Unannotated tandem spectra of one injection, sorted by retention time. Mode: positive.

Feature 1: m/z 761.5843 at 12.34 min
MZ = 184.0734 761.5869 758.5671 759.5654 185.0756 124.9999 757.5561 146.9804
RA = 100 13 11 10 7 3 3 2

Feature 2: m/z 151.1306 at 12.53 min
MZ = 135.1027 151.1313 134.0939 120.0790 136.1048
RA = 100 48 44 28 8

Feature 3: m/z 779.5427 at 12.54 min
MZ = 184.0733 146.9814 597.4867 599.5017 721.4724 598.4930 575.5047 577.5134 723.4955 600.4820 576.4932 722.4496 722.4942 757.5518 185.0797 776.4756 724.5035 756.4680 465.2271 779.5382 756.5472 760.5818 776.5419 777.5295 441.2449 578.5062 760.5327 551.5100
RA = 100 46 28 20 18 16 12 10 8 7 6 6 6 5 5 5 5 4 4 4 4 4 4 3 3 3 3 3

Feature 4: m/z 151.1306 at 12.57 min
MZ = 135.1032 134.0960 151.1292 136.1051 120.0823 107.0708 121.0832 106.0677
RA = 100 34 32 21 15 10 8 8

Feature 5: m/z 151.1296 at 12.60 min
MZ = 135.1033 151.1314 134.0958 120.0787 136.1038 121.0829 108.0789
RA = 100 35 34 12 9 8 4

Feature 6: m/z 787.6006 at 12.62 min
MZ = 184.0729 783.5691 784.5734 185.0751 787.6041 785.5878 146.9775 785.5392 780.5706 649.5233 579.5314 649.4847 605.5632 186.0779 782.5635 341.3007 627.5436 600.4954 104.1015 164.0094 603.5403 605.5249 760.5627 601.4754 124.9962 183.9205
RA = 100 24 23 14 13 12 12 12 7 7 6 5 5 5 5 4 4 4 4 3 3 3 3 3 2 2

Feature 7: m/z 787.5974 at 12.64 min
MZ = 184.0730 783.5797 784.5749 787.5907 185.0761 785.5764 146.9810 782.5644 780.5541 729.4709 599.5038 578.4969 747.4867 758.5288 603.4885 748.5060 724.5115 164.0054 147.9863 605.5155 124.9983 186.0740 756.5189 781.5309 207.9896 578.5500 649.5225 724.4612
RA = 100 20 16 15 9 7 5 5 5 5 4 4 4 4 3 3 3 3 3 3 3 3 3 3 3 3 3 3

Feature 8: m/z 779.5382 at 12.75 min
MZ = 184.0730 146.9809 597.4767 599.4954 721.4704 598.4708 575.4995 385.2686 722.4596 723.4965 723.4280 777.5469 779.5389 756.5468 577.5009 776.5371 600.5004 756.4987 465.2388 185.0725 576.4921 124.9981 621.4588 758.5717 760.5640 478.3055 758.5179 496.3452
RA = 100 30 13 10 10 7 5 5 5 5 4 4 4 4 4 3 3 3 3 3 3 3 2 2 2 2 2 2

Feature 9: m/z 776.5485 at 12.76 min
MZ = 146.9815 385.2720 575.5100 184.0723 597.4799 774.5399 575.4783 773.5295 392.2924 756.5552 774.6560 756.5129 721.4218 633.5118 185.0704 163.9972 635.5107 361.2537 721.4587 502.3282 573.4863 763.4809 441.2463 772.4601 633.5806 463.2249 465.2296 385.2452
RA = 100 63 59 55 48 45 39 29 25 25 23 23 23 22 20 20 19 19 19 19 19 19 18 18 17 17 17 17

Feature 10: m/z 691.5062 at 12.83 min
MZ = 691.5082 184.0790 184.0583 689.4974 511.3612 689.4567
RA = 100 12 8 7 6 6

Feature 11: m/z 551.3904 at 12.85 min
MZ = 551.3896 371.2912
RA = 100 6

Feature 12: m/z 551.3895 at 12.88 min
MZ = 551.3876 141.1265
RA = 100 7

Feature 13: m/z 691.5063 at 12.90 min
MZ = 691.5092 511.4035 184.0570 184.0737 688.4371 511.3727 688.3955 512.3722 688.7297 533.3892
RA = 100 9 9 7 7 6 5 5 4 4

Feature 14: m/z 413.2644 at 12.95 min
MZ = 413.2635 301.1403 189.0212
RA = 100 12 4

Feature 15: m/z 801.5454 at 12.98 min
MZ = 621.4841 745.4757 146.9817 801.5388 621.4330 799.5404 184.0730 622.4866 746.4620 599.4578 798.4836 413.2731 798.5475 599.5026 691.4907 756.5455 760.5434 799.6384 755.4906 134.9986 527.3311 799.0476 313.2453 755.4489 757.4724 747.4050 313.2754 414.2663
RA = 100 58 40 30 30 25 24 21 19 19 18 17 16 14 14 14 12 12 12 11 11 11 11 11 11 11 10 10

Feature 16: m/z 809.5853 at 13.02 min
MZ = 184.0718 146.9787 806.5705 809.5871 805.5491 806.5283 807.5544 807.5009 622.4745 623.4730 125.0021 164.9966 621.4595 747.4918 625.4961 626.5170 109.1038 265.2668 265.2386 463.1901 804.5749 749.4949 780.5651 599.5104 150.1344 148.9769 601.5218 603.5339
RA = 100 54 42 27 24 18 16 14 12 9 8 8 8 8 8 8 8 8 8 7 7 7 6 6 6 5 5 5

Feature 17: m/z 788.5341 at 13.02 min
MZ = 184.0720 786.6073 784.5648 164.0007 146.9787 185.0655 781.5356 785.5492 780.5425 605.5444 597.4225 186.0706 603.5268 782.5410 175.1377 649.4980 463.2177 647.5060 504.3116
RA = 100 29 11 10 10 8 8 7 6 6 6 5 5 5 5 5 5 4 4

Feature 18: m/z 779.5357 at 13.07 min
MZ = 184.0733 597.4824 146.9811 599.4976 575.5014 721.4777 723.5033 598.4626 723.4860 779.5433 577.5283 598.4974 722.4833 361.2653 756.5487 757.5775 776.5789 722.4269 777.5488 385.2677 124.9932 576.5085 496.3215 416.2368 600.4486 776.4901 393.2761 758.5223
RA = 100 24 21 10 10 9 9 8 6 6 6 6 5 5 4 4 4 4 4 4 3 3 3 3 3 3 3 3

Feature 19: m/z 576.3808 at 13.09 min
MZ = 576.3851 574.3639 573.4397 573.4977
RA = 100 9 7 6

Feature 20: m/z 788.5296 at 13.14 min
MZ = 184.0703 786.5273 786.5927 784.5757 146.9843 120.9672 125.0000 185.0764 780.5629 785.5744 649.5073 784.5308 186.0698 783.5146 164.0075 782.5557 647.5032 625.5208 768.5017 785.5068 111.1148 279.2676 782.4850 747.4503 786.0029 339.2764
RA = 100 19 19 16 13 13 12 12 11 11 10 9 9 8 8 7 7 7 7 7 7 6 6 5 5 5

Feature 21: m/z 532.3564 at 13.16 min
MZ = 532.3607 529.4185
RA = 100 5

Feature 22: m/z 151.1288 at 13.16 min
MZ = 135.1042 134.0955 151.1291 136.1034 120.0797 121.0770 107.0771 135.0654 119.0683
RA = 100 39 31 15 15 10 6 5 3

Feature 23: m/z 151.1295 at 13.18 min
MZ = 135.1027 151.1280 134.0947 136.1036 120.0766 106.0516 149.1189 106.0679 121.0846 148.1146 122.0880 137.1100 107.0665 108.0727
RA = 100 23 21 16 12 6 5 5 5 5 5 3 3 3

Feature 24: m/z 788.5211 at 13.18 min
MZ = 184.0740 784.5820 786.5896 146.9791 785.5884 784.5367 185.0739 785.5334 124.9952 621.4817 166.0665 120.9620 785.4783 649.5150 606.5312 647.5101 780.5437 780.4542 781.4692 164.0028 573.4523 782.5528
RA = 100 28 26 21 16 15 15 14 12 10 9 8 8 8 7 7 7 6 6 5 5 5

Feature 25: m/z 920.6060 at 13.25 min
MZ = 920.6035 780.5743
RA = 100 43

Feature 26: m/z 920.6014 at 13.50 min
MZ = 920.5979 916.5776 781.4854 805.4925 918.0898 789.9857 918.0277 226.9456 780.4835
RA = 100 83 49 46 40 39 36 36 35

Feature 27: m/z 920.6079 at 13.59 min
MZ = 918.6382 781.5587 917.4769 780.5461
RA = 100 98 94 81

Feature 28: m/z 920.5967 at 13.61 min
MZ = 920.6035 782.5400 917.5530 918.5062 917.6208
RA = 100 58 52 47 38

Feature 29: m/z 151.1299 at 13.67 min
MZ = 135.1033 134.0956 136.1091 151.1295 120.0793 121.0850 106.0633 119.0683
RA = 100 26 18 16 11 3 3 2

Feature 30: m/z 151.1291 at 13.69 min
MZ = 135.1031 134.0951 151.1290 136.1062 120.0782 121.0851 122.0526 122.0898 107.0707
RA = 100 36 15 13 12 7 3 2 2

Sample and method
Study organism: Mus musculus
Acquired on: maXis 4G
Sample: clinical group: diseased lung; material: lung tissue
Study: Subset of metabolome from diseased human lung for protocol example
Tags: diseased human lung metabolome
